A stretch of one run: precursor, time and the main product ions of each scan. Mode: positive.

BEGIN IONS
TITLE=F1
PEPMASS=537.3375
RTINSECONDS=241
537.3340 100
59.0634 65
442.1261 30
281.0623 24
375.2809 21
282.0558 18
504.0970 16
371.1418 7
END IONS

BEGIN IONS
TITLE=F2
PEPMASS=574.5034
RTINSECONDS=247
557.4662 100
437.4351 67
539.4604 32
419.4243 32
465.4295 28
521.4431 8
401.4111 8
515.3463 4
279.2299 4
363.3654 4
339.3231 3
199.1680 3
59.0642 3
521.4766 3
END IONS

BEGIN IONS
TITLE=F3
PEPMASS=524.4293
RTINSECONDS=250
479.3699 100
184.0719 35
461.3663 26
524.4291 26
419.3562 20
489.4268 16
506.3527 16
471.4163 15
116.1072 15
88.1145 10
483.3613 10
417.3713 10
451.2322 9
447.1135 9
END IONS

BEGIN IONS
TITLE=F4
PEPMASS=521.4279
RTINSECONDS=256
521.4314 100
59.0628 10
503.3499 8
503.3832 5
281.0497 4
504.2940 3
503.4766 3
88.1171 3
415.2924 2
504.1958 2
461.2787 1
461.3575 1
184.0670 1
207.0279 1
END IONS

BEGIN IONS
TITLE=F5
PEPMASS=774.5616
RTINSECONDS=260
774.5584 100
756.5527 52
184.0735 18
END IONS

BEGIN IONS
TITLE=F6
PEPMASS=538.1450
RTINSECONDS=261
223.0631 100
281.0512 99
207.0312 53
538.1427 44
521.1172 41
299.0620 16
297.0804 14
503.1027 9
415.0407 5
265.0241 3
225.0441 3
190.9991 3
341.0092 3
400.9812 2
END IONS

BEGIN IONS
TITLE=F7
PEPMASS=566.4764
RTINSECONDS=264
566.4759 100
88.1134 30
421.3693 7
531.4609 6
549.4777 6
381.3392 6
549.4510 6
456.3404 4
421.3542 4
548.3982 3
428.3055 3
379.3734 3
407.3434 2
484.3475 2
END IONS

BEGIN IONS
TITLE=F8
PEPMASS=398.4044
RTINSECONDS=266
338.3412 100
398.4051 24
321.3150 15
339.3414 12
303.3105 12
59.0642 9
381.3811 5
322.3187 4
177.1672 4
125.1331 3
95.0906 3
135.1145 3
340.3535 3
339.3720 3
END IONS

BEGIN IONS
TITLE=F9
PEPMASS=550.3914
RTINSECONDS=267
550.3990 100
165.0905 95
429.3709 37
490.2489 8
88.1127 5
533.4581 4
137.0972 3
533.4390 3
179.1037 3
257.1943 3
161.1023 2
133.0999 2
END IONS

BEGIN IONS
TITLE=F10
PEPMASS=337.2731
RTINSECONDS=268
254.1534 100
279.0906 75
236.1376 48
250.1539 33
84.0838 29
295.1291 29
195.1547 23
279.1060 21
250.2231 20
59.0604 19
194.1239 17
166.0925 16
125.0419 14
151.0907 10
END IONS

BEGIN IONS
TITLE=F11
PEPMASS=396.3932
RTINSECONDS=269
59.0633 100
396.3914 80
338.3430 18
379.2995 3
338.3615 2
321.3078 2
351.3480 2
END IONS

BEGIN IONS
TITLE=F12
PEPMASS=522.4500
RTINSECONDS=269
522.4572 100
88.1131 58
132.1405 19
416.2711 15
505.4078 13
487.3917 13
427.3655 10
361.3368 9
445.3538 8
360.3260 7
462.2893 5
184.0679 5
487.3751 4
469.4161 4
END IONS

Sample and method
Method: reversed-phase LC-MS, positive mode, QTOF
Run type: pooled QC
Project: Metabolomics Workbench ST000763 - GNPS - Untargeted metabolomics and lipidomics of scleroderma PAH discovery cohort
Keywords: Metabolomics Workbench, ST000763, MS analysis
